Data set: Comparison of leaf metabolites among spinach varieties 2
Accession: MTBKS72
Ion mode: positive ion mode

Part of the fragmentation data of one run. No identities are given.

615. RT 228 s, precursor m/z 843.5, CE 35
627.3 269
659.3 999
825.6 838

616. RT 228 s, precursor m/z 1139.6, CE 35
1081.6 999
1121.5 366

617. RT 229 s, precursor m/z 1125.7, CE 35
995.7 49
996.7 62
1066.6 823
1067.7 999
1106.7 189
1107.8 306

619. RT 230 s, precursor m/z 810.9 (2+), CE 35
666.1 219
679.8 515
680.5 372
722.7 215
728.0 59
736.3 999
737.0 766
788.1 324
793.7 129
994.4 62
1065.5 130
1164.5 287
1165.5 142
1221.6 125

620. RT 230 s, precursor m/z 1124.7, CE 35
995.7 83
1065.7 416
1066.7 999
1105.6 61
1106.6 299

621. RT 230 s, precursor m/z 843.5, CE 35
592.2 78
655.7 247
696.4 283
739.8 999
758.5 420
761.5 711
781.5 343
809.7 177
820.6 157
826.2 246

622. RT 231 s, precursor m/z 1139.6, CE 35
1010.6 46
1081.6 999
1121.6 371

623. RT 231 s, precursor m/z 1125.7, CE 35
996.8 56
1039.8 45
1065.9 79
1066.8 653
1067.7 999
1106.6 103
1107.7 289

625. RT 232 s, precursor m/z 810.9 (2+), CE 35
666.1 205
679.9 591
680.5 416
722.5 151
723.2 87
736.3 999
737.0 847
788.1 311
793.2 158
801.7 84
1065.5 135
1164.5 246
1165.6 180
1221.6 114

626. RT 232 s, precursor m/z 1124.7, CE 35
995.6 71
1038.6 44
1065.6 364
1066.6 999
1105.8 110
1106.7 229

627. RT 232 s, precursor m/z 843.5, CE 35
545.8 434
699.1 221
704.0 999
759.8 342
770.5 431
782.0 176

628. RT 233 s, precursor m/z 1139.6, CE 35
1081.6 999
1121.6 392

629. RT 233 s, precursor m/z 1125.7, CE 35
996.7 54
1066.8 288
1067.7 999
1106.6 48
1107.7 263

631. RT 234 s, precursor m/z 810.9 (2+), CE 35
666.1 115
680.0 466
680.9 50
722.7 161
727.7 46
736.6 999
737.5 105
788.2 220
793.2 49
994.4 46
1065.5 66
1164.5 130
1165.5 114
1221.6 54

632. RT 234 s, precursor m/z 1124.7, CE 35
995.6 77
1065.7 608
1066.6 999
1105.7 103
1106.7 276

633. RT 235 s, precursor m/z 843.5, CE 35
548.4 999

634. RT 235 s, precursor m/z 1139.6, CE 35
1010.6 45
1081.6 999
1121.6 377

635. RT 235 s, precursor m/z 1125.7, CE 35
996.7 64
1065.9 43
1066.7 363
1067.7 999
1097.6 50
1106.6 63
1107.7 309

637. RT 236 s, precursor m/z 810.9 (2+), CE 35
666.1 224
680.1 999
681.0 95
722.5 164
723.2 129
727.7 91
736.3 973
737.0 929
788.1 325
793.1 129
1065.5 144
1164.6 351
1165.6 189
1221.6 125

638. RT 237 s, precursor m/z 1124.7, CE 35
995.6 73
1065.8 464
1066.7 999
1105.8 74
1106.7 274

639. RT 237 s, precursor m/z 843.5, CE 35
436.2 905
509.3 999

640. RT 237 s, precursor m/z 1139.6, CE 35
1010.5 51
1081.6 999
1121.6 425

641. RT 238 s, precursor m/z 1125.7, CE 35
996.7 70
1066.5 742
1067.6 999
1097.7 40
1106.7 145
1107.7 273

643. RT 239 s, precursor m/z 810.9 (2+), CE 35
666.1 118
680.1 453
722.4 77
723.1 50
727.8 45
736.6 999
787.9 98
788.5 88
793.3 73
994.5 41
1065.5 73
1164.6 168
1165.6 88
1221.6 74

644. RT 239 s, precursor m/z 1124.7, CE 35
994.6 43
995.7 67
1038.7 41
1065.7 497
1066.6 999
1105.7 99
1106.7 259

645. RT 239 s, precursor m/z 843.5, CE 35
570.3 624
663.6 999
681.4 332

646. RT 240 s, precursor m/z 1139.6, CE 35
1010.7 42
1081.6 999
1111.7 43
1121.6 362

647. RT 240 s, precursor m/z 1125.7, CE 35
996.6 58
1066.6 332
1067.7 999
1106.8 45
1107.8 261

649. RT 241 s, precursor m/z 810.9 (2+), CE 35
666.1 137
680.1 498
680.9 62
722.7 128
727.7 70
736.6 999
737.5 95
788.1 159
793.2 104
801.7 68
1065.5 87
1164.6 181
1165.6 88
1221.5 62

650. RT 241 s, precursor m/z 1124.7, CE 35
995.7 67
1065.7 317
1066.7 999
1096.7 46
1105.7 82
1106.7 226

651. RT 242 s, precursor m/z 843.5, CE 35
422.0 375
696.4 373
713.0 999

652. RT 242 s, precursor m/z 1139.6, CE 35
1081.6 999
1121.6 339

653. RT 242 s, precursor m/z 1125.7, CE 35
995.6 51
996.7 76
1065.9 67
1066.7 576
1067.6 999
1106.7 127
1107.7 313

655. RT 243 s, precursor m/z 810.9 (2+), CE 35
666.1 221
680.2 892
722.4 115
723.1 87
727.8 71
736.4 999
737.0 730
788.1 315
793.2 123
1065.6 113
1164.5 279
1165.6 152
1221.6 114
1222.6 66

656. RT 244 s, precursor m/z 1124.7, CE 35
994.7 52
995.7 70
1038.6 48
1065.7 509
1066.6 999
1096.7 42
1105.7 105
1106.7 264

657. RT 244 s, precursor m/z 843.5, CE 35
407.5 999
583.7 789
701.6 616
820.9 329

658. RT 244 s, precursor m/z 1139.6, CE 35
1010.5 52
1081.5 999
1121.6 382

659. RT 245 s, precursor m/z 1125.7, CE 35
996.6 72
1066.7 196
1067.7 999
1097.7 43
1107.1 68
1107.7 187

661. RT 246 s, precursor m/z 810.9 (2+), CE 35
666.0 120
680.1 425
680.9 56
722.6 105
736.6 999
737.4 109
787.9 104
788.6 129
793.0 61
1065.5 56
1164.6 165
1165.6 90
1221.5 83
1222.6 50

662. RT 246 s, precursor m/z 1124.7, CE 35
994.5 46
995.6 66
1038.7 43
1065.6 608
1066.6 999
1105.7 143
1106.6 248

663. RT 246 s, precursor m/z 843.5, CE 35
527.5 999

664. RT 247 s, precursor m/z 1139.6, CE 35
1010.6 46
1081.5 999
1121.6 384

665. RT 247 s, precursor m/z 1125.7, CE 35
995.6 71
996.7 66
1039.7 49
1066.0 136
1066.7 779
1067.7 999
1106.6 179
1107.7 255

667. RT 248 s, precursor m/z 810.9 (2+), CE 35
666.1 128
680.0 474
680.9 62
722.4 74
723.2 60
736.5 999
737.5 108
788.0 128
788.8 67
793.2 74
1065.5 94
1164.5 155
1165.6 98
1221.5 85

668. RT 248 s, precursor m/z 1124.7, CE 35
994.7 52
995.6 75
1065.6 470
1066.6 999
1096.7 46
1105.8 130
1106.7 235

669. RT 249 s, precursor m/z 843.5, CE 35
678.9 542
758.5 799
809.9 564
826.0 999

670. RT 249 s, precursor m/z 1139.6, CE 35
1081.6 999
1121.6 329

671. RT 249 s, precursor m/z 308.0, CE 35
175.1 73
180.1 43
202.1 251
208.1 76
209.2 94
244.1 839
245.2 116
266.0 503
280.0 999

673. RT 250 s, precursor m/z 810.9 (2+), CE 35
666.2 146
679.8 345
680.5 312
722.4 106
723.2 57
736.6 999
737.5 96
787.8 108
788.6 136
1065.5 96
1164.6 182
1165.6 101
1221.4 63
1222.6 57

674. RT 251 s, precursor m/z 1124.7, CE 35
994.7 56
995.7 72
1065.7 576
1066.6 999
1096.8 48
1105.6 112
1106.7 268

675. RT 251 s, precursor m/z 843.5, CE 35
769.1 575
820.5 779
825.5 999
826.3 418

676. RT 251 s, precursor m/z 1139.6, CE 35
1010.6 50
1081.6 999
1121.6 365

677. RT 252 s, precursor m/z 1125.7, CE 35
995.6 40
996.7 60
1066.6 587
1067.7 999
1106.8 130
1107.7 254

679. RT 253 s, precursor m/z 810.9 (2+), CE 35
666.1 119
680.1 470
722.7 131
736.6 999
737.4 68
787.8 84
788.5 95
793.1 53
794.0 45
801.7 46
1065.5 62
1164.6 158
1165.5 71
1221.6 59

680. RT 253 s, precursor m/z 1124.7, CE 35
994.6 66
995.6 78
1065.6 895
1066.7 999
1105.7 199
1106.7 243

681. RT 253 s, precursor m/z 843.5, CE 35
481.7 999
548.6 755
815.7 485
827.2 240

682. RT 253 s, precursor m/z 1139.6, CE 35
1010.6 42
1081.6 999
1121.6 381

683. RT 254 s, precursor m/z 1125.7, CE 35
995.7 46
996.6 55
1065.7 65
1066.6 480
1067.6 999
1106.7 95
1107.7 282

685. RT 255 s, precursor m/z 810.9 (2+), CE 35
666.1 190
680.1 780
681.0 69
722.7 204
736.4 999
737.0 729
787.9 156
788.6 128
793.3 106
801.7 72
1065.5 149
1164.6 280
1165.5 140
1221.6 106

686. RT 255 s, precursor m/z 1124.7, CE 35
994.6 76
995.6 71
1065.7 999
1066.7 921
1105.7 226
1106.7 231

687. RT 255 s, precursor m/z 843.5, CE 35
605.5 352
625.4 239
632.5 999

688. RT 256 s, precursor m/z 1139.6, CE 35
1010.6 40
1081.6 999
1121.6 396

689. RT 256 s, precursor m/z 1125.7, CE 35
995.7 50
996.7 60
1066.6 754
1067.6 999
1106.7 160
1107.7 256

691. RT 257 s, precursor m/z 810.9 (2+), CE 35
665.9 69
666.5 61
679.9 309
680.5 238
722.7 136
736.6 999
737.5 67
788.1 184
793.2 76
1065.5 76
1164.5 186
1165.5 83
1221.5 64
1222.5 51

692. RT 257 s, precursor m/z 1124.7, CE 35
994.7 46
995.7 67
1038.7 40
1065.7 659
1066.7 999
1105.7 145
1106.7 271

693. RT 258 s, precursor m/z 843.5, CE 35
465.2 299
466.4 999
489.5 201
689.9 766
737.8 383

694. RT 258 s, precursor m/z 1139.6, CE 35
1081.6 999
1111.7 41
1121.6 406

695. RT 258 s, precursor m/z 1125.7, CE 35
996.6 64
1039.8 50
1066.1 101
1066.8 610
1067.7 999
1106.6 88
1107.7 297

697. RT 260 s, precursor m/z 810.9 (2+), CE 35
665.9 104
666.7 68
679.8 251
680.5 252
722.3 92
723.1 70
736.6 999
737.4 130
787.9 162
793.0 84
1065.5 75
1164.5 176
1165.6 92
1221.6 72

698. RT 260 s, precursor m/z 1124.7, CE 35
994.6 61
995.6 75
1065.6 791
1066.6 999
1105.7 186
1106.7 258

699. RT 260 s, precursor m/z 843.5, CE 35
484.6 726
696.6 946
779.4 999

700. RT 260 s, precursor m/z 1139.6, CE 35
1081.6 999
1121.6 380

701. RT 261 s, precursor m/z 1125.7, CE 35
996.7 65
1066.7 213
1067.7 999
1107.8 281

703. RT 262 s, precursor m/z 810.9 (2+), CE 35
666.0 287
679.9 459
680.5 377
722.4 104
723.2 70
736.3 999
737.0 773
788.1 294
793.2 111
1065.6 137
1164.5 307
1165.6 185
1221.6 117
1222.5 100

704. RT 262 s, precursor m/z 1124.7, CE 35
995.7 56
1065.9 308
1066.7 999
1105.9 64
1106.7 275

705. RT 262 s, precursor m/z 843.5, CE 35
605.1 281
627.6 71
713.0 999

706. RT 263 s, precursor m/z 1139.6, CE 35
1010.5 60
1081.6 999
1121.6 398

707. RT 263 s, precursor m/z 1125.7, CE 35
996.7 65
1066.6 304
1067.6 999
1106.6 60
1107.6 284

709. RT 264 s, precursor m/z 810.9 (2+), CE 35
666.1 153
679.9 297
680.5 232
722.6 146
736.6 999
737.4 70
788.1 149
793.7 76
1065.5 67
1164.6 158
1165.5 85
1221.5 78

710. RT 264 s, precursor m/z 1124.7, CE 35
995.7 66
1038.6 40
1065.7 354
1066.6 999
1105.6 67
1106.7 233

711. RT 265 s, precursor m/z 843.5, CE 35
633.6 999

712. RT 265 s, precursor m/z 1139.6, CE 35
1010.6 45
1081.6 999
1121.6 352

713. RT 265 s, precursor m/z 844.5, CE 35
565.0 999
689.3 664

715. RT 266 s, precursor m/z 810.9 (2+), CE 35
666.1 198
679.9 484
680.5 354
722.7 134
727.7 69
736.4 999
737.0 703
788.1 268
793.5 122
1065.4 119
1164.5 264
1165.5 130
1221.6 106
1222.6 70

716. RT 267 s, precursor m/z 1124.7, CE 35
994.6 69
995.7 77
1038.7 46
1065.7 951
1066.6 999
1096.7 43
1105.6 223
1106.7 260

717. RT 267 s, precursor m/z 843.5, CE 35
705.0 999
754.5 402

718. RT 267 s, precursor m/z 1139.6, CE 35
1081.6 999
1121.6 365

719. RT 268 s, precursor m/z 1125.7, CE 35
995.6 43
996.6 66
1039.6 43
1066.5 618
1067.6 999
1106.8 123
1107.7 249

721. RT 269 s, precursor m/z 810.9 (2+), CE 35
666.1 147
680.0 581
722.7 119
727.6 67
736.6 999
737.5 158
787.9 114
788.6 120
793.2 114
801.6 98
1065.4 76
1164.5 167
1165.5 118
1221.5 85

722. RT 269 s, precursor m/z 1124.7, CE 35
994.6 73
995.6 72
1065.6 999
1066.6 872
1105.7 236
1106.7 238

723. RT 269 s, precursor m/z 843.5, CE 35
712.5 999
